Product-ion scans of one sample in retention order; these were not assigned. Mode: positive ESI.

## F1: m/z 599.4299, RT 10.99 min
123.042 34
133.102 31
142.939 36
181.080 28
266.282 37
284.300 66
285.144 29
294.316 99
299.066 27
312.326 162
313.329 42
315.158 999
316.160 141
317.174 137
318.176 27
319.190 88
330.337 37
340.358 27
347.223 35
409.267 39
438.290 33
445.355 35
560.575 34
578.588 287
579.592 138
597.148 26
597.312 29
599.428 539

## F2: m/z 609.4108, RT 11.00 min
115.962 28
164.920 41
195.102 54
223.086 39
250.256 72
281.135 28
282.279 31
284.278 30
293.172 28
297.133 26
301.140 46
306.318 65
307.321 35
310.316 39
329.211 26
337.160 30
606.425 74
606.493 56
607.298 32
607.348 28
607.391 57
607.463 131
607.527 94
609.412 999

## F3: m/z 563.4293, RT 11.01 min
123.042 51
149.136 63
181.088 47
209.116 37
217.109 44
221.118 34
223.132 60
233.112 49
235.136 36
249.148 36
263.163 42
264.269 110
265.264 37
271.100 34
280.265 82
281.302 33
282.278 250
285.280 39
291.195 64
310.312 93
311.315 46
327.334 34
328.323 33
560.434 56
560.518 47
561.329 69
561.401 212
563.430 999

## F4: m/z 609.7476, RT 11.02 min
123.042 21
164.921 31
197.077 33
209.078 30
237.110 27
250.255 51
251.125 17
252.264 23
264.271 61
278.282 19
282.280 26
283.262 17
293.097 17
294.314 17
301.143 44
306.316 60
307.317 24
310.312 19
323.149 23
327.194 31
327.229 18
329.206 39
349.201 17
389.253 19
606.456 38
607.455 71
607.526 55
609.746 999

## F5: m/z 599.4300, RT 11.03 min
95.084 29
123.041 32
142.933 31
151.112 28
193.081 26
197.078 48
284.296 84
294.322 76
312.323 74
313.332 29
315.156 999
316.161 184
317.176 130
319.187 110
331.214 28
347.218 70
380.246 35
409.272 35
438.298 44
438.790 37
445.368 34
447.294 34
578.591 224
579.590 104
597.304 34
597.398 31
597.454 38
599.429 693

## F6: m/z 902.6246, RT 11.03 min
736.569 28
737.557 18
899.957 14
900.624 21
902.624 999

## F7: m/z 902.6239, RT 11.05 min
311.145 15
505.338 15
736.544 33
737.542 27
900.623 19
902.623 999

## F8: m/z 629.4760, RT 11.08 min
195.103 23
315.160 95
317.173 999
318.176 235
319.183 20
343.189 32
345.201 61
347.220 40
585.556 23
626.502 25
627.467 94
629.477 446

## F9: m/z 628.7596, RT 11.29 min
117.093 8
164.920 8
165.092 7
177.092 7
179.065 11
237.107 11
255.120 16
295.153 11
313.170 7
315.156 8
317.174 318
318.177 52
319.191 26
343.222 12
345.203 17
345.271 7
347.220 51
348.223 16
355.064 8
439.238 7
471.378 27
625.315 15
625.387 10
625.499 15
626.393 10
626.532 9
628.760 999

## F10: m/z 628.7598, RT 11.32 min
123.041 21
137.055 12
193.082 10
195.099 12
211.094 16
217.120 16
249.112 13
301.139 11
317.173 175
318.173 24
319.189 67
320.194 18
329.210 13
343.185 19
345.206 37
347.218 59
375.260 12
467.302 10
471.385 59
472.387 30
513.396 15
514.391 11
621.421 12
625.366 12
625.492 16
626.502 14
626.542 16
628.760 999

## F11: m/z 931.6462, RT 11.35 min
931.643 999

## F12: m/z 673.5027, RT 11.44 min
123.041 64
181.085 67
197.076 38
237.112 74
253.109 37
263.127 38
267.116 44
311.149 32
329.159 33
333.167 106
334.170 72
359.222 76
361.200 38
361.236 40
363.223 34
385.236 59
386.241 135
387.223 44
389.227 94
613.548 35
648.440 40
670.510 80
671.336 46
671.395 66
671.485 169
671.533 180
673.501 999

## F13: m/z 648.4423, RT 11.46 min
123.042 35
173.095 100
174.101 17
187.117 17
195.098 22
209.081 17
211.093 32
237.112 20
251.090 17
251.127 40
307.190 37
317.171 27
319.183 43
333.199 53
334.210 28
341.156 22
361.237 89
362.239 23
363.217 42
365.205 18
375.249 17
393.315 36
394.323 34
529.457 17
645.469 110
645.515 124
646.495 65
648.441 999

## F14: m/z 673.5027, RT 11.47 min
123.042 43
175.035 32
193.083 35
197.078 33
209.076 55
223.094 46
235.127 32
237.109 37
263.164 36
329.155 62
333.168 184
334.176 36
353.151 29
359.222 63
389.228 127
390.238 34
613.547 46
614.572 36
615.570 34
648.110 34
648.436 58
670.462 47
670.515 64
671.384 40
671.497 169
673.504 999

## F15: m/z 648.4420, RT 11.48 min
173.097 80
179.070 12
181.083 14
193.084 14
199.112 12
221.113 12
255.123 17
277.179 12
307.188 31
317.177 15
318.176 13
333.200 13
334.210 12
361.234 62
362.236 19
363.217 15
393.320 47
409.273 12
447.305 13
587.504 13
645.355 12
645.422 16
645.500 85
646.519 62
648.442 999

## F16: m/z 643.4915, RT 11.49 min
123.041 34
137.057 37
181.084 47
195.102 43
301.142 87
307.192 52
313.198 30
315.159 48
317.173 999
318.176 183
329.170 38
329.213 35
333.202 30
351.227 35
359.218 41
361.233 106
369.191 37
393.314 30
438.282 32
438.790 33
447.292 66
467.311 64
467.818 57
505.336 34
641.340 44
641.481 133
641.549 56
643.494 402

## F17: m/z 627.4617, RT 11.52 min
151.075 29
181.082 62
195.103 29
217.114 27
235.135 28
237.114 33
247.948 41
251.090 30
291.155 57
293.138 41
313.164 27
315.157 999
316.161 189
317.172 144
319.190 51
325.163 27
345.201 64
345.237 51
347.222 125
471.380 27
473.401 35
499.269 36
624.035 150
624.553 33
625.308 91
625.389 74
625.473 39
627.461 539

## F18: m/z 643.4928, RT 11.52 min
123.042 75
157.122 60
173.098 62
223.098 58
237.112 49
301.142 92
303.165 55
307.186 56
317.173 999
318.177 109
333.201 64
351.219 65
359.224 56
361.231 102
371.248 50
380.246 64
389.252 75
409.270 88
437.274 62
438.287 96
467.311 69
467.812 64
468.311 55
496.323 82
554.894 46
612.922 53
641.477 111
643.490 441

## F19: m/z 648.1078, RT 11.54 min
80.948 6
123.042 7
173.096 11
174.101 6
177.088 8
181.084 16
223.096 7
255.121 7
267.121 6
271.117 6
307.187 19
317.172 6
318.176 9
319.177 8
329.160 6
333.206 7
361.239 13
389.248 14
393.319 7
447.278 8
644.503 6
645.500 29
646.491 15
646.543 13
648.107 999

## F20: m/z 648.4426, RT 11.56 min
173.098 14
237.112 6
307.191 11
311.148 7
319.183 10
331.210 7
333.207 7
361.234 12
409.268 6
467.316 6
645.434 7
645.511 21
646.489 12
648.442 999

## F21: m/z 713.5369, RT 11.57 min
137.057 60
179.107 42
197.080 55
209.079 47
237.118 56
378.244 34
399.209 92
401.232 999
402.235 316
403.239 41
429.253 72
431.276 104
645.542 274
646.546 84
648.777 40
709.589 36
710.240 45
710.483 73
710.608 60
710.718 53
710.974 56
711.210 34
711.425 55
711.519 289
711.708 36
713.534 746

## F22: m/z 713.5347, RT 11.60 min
123.046 48
181.081 83
197.078 63
211.096 52
216.920 46
399.213 111
400.216 64
401.232 999
402.233 499
403.245 106
408.217 52
431.282 118
432.276 49
645.552 161
647.550 79
709.990 51
710.578 108
710.733 46
710.976 53
711.392 82
711.444 180
711.606 75
713.531 838

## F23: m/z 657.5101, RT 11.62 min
123.044 26
137.058 48
179.070 28
193.085 24
197.081 27
253.102 27
255.125 30
295.157 43
315.162 53
317.172 999
318.176 201
329.157 54
341.155 25
343.186 38
345.206 78
347.218 39
351.177 31
361.237 43
373.237 63
375.247 31
654.547 42
655.489 112
657.509 509

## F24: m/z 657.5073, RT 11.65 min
315.158 33
317.173 999
318.178 235
345.203 40
347.218 26
348.225 22
361.236 65
373.235 31
403.242 24
432.202 21
655.347 30
655.491 74
657.507 432

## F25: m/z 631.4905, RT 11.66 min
139.072 35
181.087 43
193.084 60
195.096 26
207.102 26
209.079 47
217.108 34
256.124 26
275.125 29
318.181 24
319.188 128
320.193 50
345.205 48
345.234 52
346.208 30
347.221 999
348.223 157
349.222 55
357.066 26
412.371 28
628.476 44
628.509 41
629.085 37
629.319 31
629.480 142
629.559 76
631.492 452

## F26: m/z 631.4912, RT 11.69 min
123.043 70
137.061 37
181.083 42
195.100 43
197.083 48
211.095 55
221.082 41
237.112 46
255.122 82
295.147 38
317.172 50
319.191 175
320.194 56
329.154 51
341.165 43
345.204 56
345.244 75
346.246 36
347.221 999
348.222 225
355.180 36
628.470 49
629.280 70
629.439 112
629.486 198
631.491 541

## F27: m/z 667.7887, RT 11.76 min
123.043 13
177.090 14
181.085 22
195.100 19
235.093 14
235.127 20
237.113 11
253.107 11
311.298 20
312.297 13
357.203 13
359.220 20
379.178 13
383.222 20
409.273 12
438.787 13
648.449 10
664.464 11
665.456 15
665.568 99
665.652 11
667.789 999

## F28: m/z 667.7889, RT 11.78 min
91.055 8
123.041 17
181.082 14
191.067 11
197.078 14
209.078 9
263.129 7
295.152 8
308.154 6
311.296 15
333.220 6
353.266 8
359.222 21
383.217 14
385.236 11
563.363 7
621.415 7
665.305 7
665.441 7
665.485 6
665.539 49
665.571 63
667.789 999

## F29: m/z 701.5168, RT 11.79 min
123.044 55
193.086 56
197.079 43
237.117 43
251.124 47
253.140 47
329.154 47
353.197 44
359.185 54
361.195 49
385.234 68
386.238 61
387.209 62
389.226 50
391.250 66
401.226 70
419.252 282
420.254 76
634.452 52
645.538 53
646.540 51
698.537 54
698.659 44
699.471 91
699.540 145
699.624 78
699.972 94
701.510 999

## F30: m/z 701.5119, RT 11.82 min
80.949 45
181.084 84
187.150 44
209.080 48
217.109 52
235.131 73
253.110 47
329.163 40
355.069 49
359.185 40
381.182 41
385.236 86
386.237 61
415.256 41
419.255 249
420.254 59
645.538 66
698.545 128
698.639 43
699.358 43
699.523 166
699.627 76
699.715 74
701.515 999

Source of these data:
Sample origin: Homo sapiens
MS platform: maXis
Preparation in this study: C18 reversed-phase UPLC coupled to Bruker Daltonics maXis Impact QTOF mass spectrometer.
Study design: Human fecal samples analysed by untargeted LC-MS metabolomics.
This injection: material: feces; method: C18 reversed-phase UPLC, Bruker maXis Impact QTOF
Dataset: ONR - Human- QTOF
Keywords: human, fecal
